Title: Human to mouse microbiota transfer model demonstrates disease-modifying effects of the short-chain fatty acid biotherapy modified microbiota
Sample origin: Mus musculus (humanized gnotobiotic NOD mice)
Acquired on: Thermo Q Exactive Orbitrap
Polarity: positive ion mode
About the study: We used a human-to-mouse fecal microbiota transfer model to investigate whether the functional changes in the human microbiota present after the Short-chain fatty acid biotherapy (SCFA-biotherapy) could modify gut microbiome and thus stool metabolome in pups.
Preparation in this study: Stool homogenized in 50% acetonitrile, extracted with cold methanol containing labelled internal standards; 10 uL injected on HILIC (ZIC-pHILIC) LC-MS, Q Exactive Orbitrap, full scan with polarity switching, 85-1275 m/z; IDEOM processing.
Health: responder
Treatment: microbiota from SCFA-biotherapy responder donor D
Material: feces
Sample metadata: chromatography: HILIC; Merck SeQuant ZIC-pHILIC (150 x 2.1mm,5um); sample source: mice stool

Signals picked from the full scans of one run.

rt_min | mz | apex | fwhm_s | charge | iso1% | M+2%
2.59 | 98.071 | 1.9e6 | 4 | - | - | -
2.59 | 141.114 | 1.3e6 | 104 | - | - | -
2.59 | 101.071 | 1.0e6 | 4 | - | - | -
3.04 | 884.544 | 1.1e6 | 17 | - | - | -
3.10 | 592.495 | 2.1e6 | 24 | 1 | 47 | -
3.10 | 568.495 | 1.6e6 | 31 | - | - | -
3.10 | 578.521 | 1.2e6 | 20 | - | - | -
3.10 | 740.513 | 1.2e6 | 22 | 1 | 56 | -
3.10 | 641.513 | 1.0e6 | 19 | - | - | -
3.10 | 672.555 | 9.8e5 | 19 | 1 | 42 | -
3.13 | 554.480 | 1.2e6 | 29 | 1 | 36 | -
3.13 | 575.468 | 1.2e6 | 31 | - | - | -
3.15 | 610.504 | 1.7e6 | 24 | - | - | -
3.16 | 594.512 | 3.1e6 | 26 | - | - | -
3.16 | 650.538 | 1.7e6 | 19 | 1 | 50 | -
3.16 | 577.482 | 1.6e6 | 27 | - | - | -
3.16 | 610.185 | 1.1e6 | 12 | - | - | -
3.18 | 663.454 | 3.2e6 | 15 | - | - | -
3.18 | 591.438 | 1.3e6 | 13 | - | - | -
3.19 | 610.546 | 1.7e6 | 21 | - | - | -
3.19 | 658.541 | 1.7e6 | 25 | - | - | -
3.19 | 684.553 | 1.5e6 | 18 | 1 | 54 | -
3.19 | 682.542 | 1.2e6 | 18 | 1 | 57 | -
3.19 | 730.541 | 1.1e6 | 20 | 1 | 56 | -
3.19 | 538.166 | 9.6e5 | 11 | 1 | 41 | -
3.21 | 632.526 | 4.0e6 | 21 | 1 | 45 | -
3.21 | 739.501 | 1.6e6 | 29 | - | - | -
3.21 | 551.426 | 1.1e6 | 9 | - | - | -
3.22 | 596.530 | 3.0e6 | 27 | - | - | -
3.22 | 536.167 | 2.5e6 | 14 | - | - | -
3.22 | 612.520 | 2.5e6 | 26 | - | - | -
3.22 | 436.323 | 2.1e6 | 12 | 1 | 29 | -
3.22 | 473.400 | 1.7e6 | 16 | - | - | -
3.22 | 537.168 | 1.5e6 | 12 | - | - | -
3.22 | 664.455 | 1.4e6 | 12 | - | - | -
3.22 | 652.553 | 1.4e6 | 21 | - | - | -
3.22 | 586.508 | 9.6e5 | 22 | - | - | -
3.24 | 595.496 | 1.8e6 | 24 | - | - | -
3.24 | 796.596 | 1.6e6 | 16 | 1 | 43 | -
3.24 | 594.279 | 1.3e6 | 29 | - | - | -
3.24 | 568.427 | 1.1e6 | 34 | - | - | -
3.24 | 808.582 | 1.0e6 | 15 | - | - | -
3.25 | 792.592 | 1.5e6 | 27 | - | - | -
3.25 | 602.501 | 1.4e6 | 25 | - | - | -
3.25 | 433.286 | 1.2e6 | 18 | - | - | -
3.27 | 758.569 | 2.1e6 | 28 | - | - | -
3.27 | 806.571 | 1.8e6 | 17 | - | - | -
3.27 | 628.517 | 1.5e6 | 21 | 1 | 45 | -
3.27 | 450.396 | 1.4e6 | 14 | - | - | -
3.27 | 597.532 | 1.2e6 | 20 | - | - | -
3.27 | 570.547 | 1.1e6 | 28 | 1 | 33 | -
3.28 | 593.278 | 2.5e6 | 33 | - | - | -
3.28 | 784.585 | 1.8e6 | 22 | - | - | -
3.28 | 399.363 | 1.8e6 | 28 | - | - | -
3.28 | 447.348 | 1.4e6 | 31 | - | - | -
3.28 | 346.276 | 1.4e6 | 8 | - | - | -
3.28 | 379.239 | 1.0e6 | 19 | - | - | -
3.30 | 427.358 | 4.2e6 | 34 | 1 | 38 | -
3.30 | 464.411 | 1.5e6 | 16 | 1 | 44 | -
3.30 | 419.353 | 1.2e6 | 21 | - | - | -
3.30 | 425.379 | 1.2e6 | 25 | - | - | -
3.30 | 793.592 | 1.0e6 | 21 | - | - | -
3.31 | 411.363 | 3.6e6 | 29 | 1 | 33 | -
3.31 | 385.347 | 3.1e6 | 60 | - | - | -
3.31 | 431.353 | 2.6e6 | 17 | 1 | 33 | -
3.31 | 415.358 | 2.1e6 | 26 | 1 | 43 | -
3.31 | 759.573 | 1.8e6 | 19 | - | - | -
3.31 | 780.551 | 1.6e6 | 16 | - | - | -
3.31 | 460.416 | 1.2e6 | 31 | - | - | -
3.31 | 761.589 | 9.6e5 | 28 | 1 | 61 | -
3.33 | 445.369 | 5.1e6 | 31 | 1 | 37 | -
3.33 | 463.379 | 4.6e6 | 25 | 1 | 39 | -
3.33 | 782.570 | 4.0e6 | 24 | 1 | 44 | -
3.33 | 479.374 | 3.1e6 | 44 | - | - | -
3.33 | 165.091 | 2.3e6 | 30 | - | - | -
3.33 | 441.338 | 1.7e6 | 66 | - | - | -
3.33 | 383.332 | 1.5e6 | 34 | - | - | -
3.33 | 414.382 | 1.5e6 | 16 | - | - | -
3.33 | 323.295 | 1.3e6 | 37 | - | - | -
3.33 | 556.531 | 1.3e6 | 25 | 1 | 40 | -
3.33 | 447.382 | 1.1e6 | 22 | - | - | -
3.33 | 444.352 | 1.0e6 | 23 | - | - | -
3.33 | 414.322 | 9.8e5 | 31 | - | - | -
3.34 | 461.364 | 2.0e6 | 34 | - | - | -
3.34 | 626.500 | 1.2e6 | 30 | - | - | -
3.36 | 357.301 | 4.2e6 | 24 | 1 | 26 | -
3.36 | 466.390 | 3.7e6 | 27 | 1 | 36 | -
3.36 | 480.406 | 1.8e6 | 21 | - | - | -
3.36 | 349.274 | 1.7e6 | 28 | - | - | -
3.36 | 462.362 | 1.6e6 | 26 | - | - | -
3.36 | 452.374 | 1.5e6 | 25 | - | - | -
3.36 | 760.585 | 1.4e6 | 27 | - | - | -
3.36 | 958.647 | 1.2e6 | 20 | 1 | 49 | -
3.36 | 413.343 | 1.1e6 | 42 | - | - | -
3.36 | 528.332 | 1.1e6 | 19 | - | - | -
3.36 | 429.339 | 1.0e6 | 45 | - | - | -
3.38 | 422.328 | 4.9e6 | 33 | - | - | -
3.38 | 413.379 | 4.9e6 | 30 | - | - | -
3.38 | 377.268 | 4.3e6 | 32 | - | - | -
3.38 | 497.324 | 3.2e6 | 24 | 1 | 34 | -
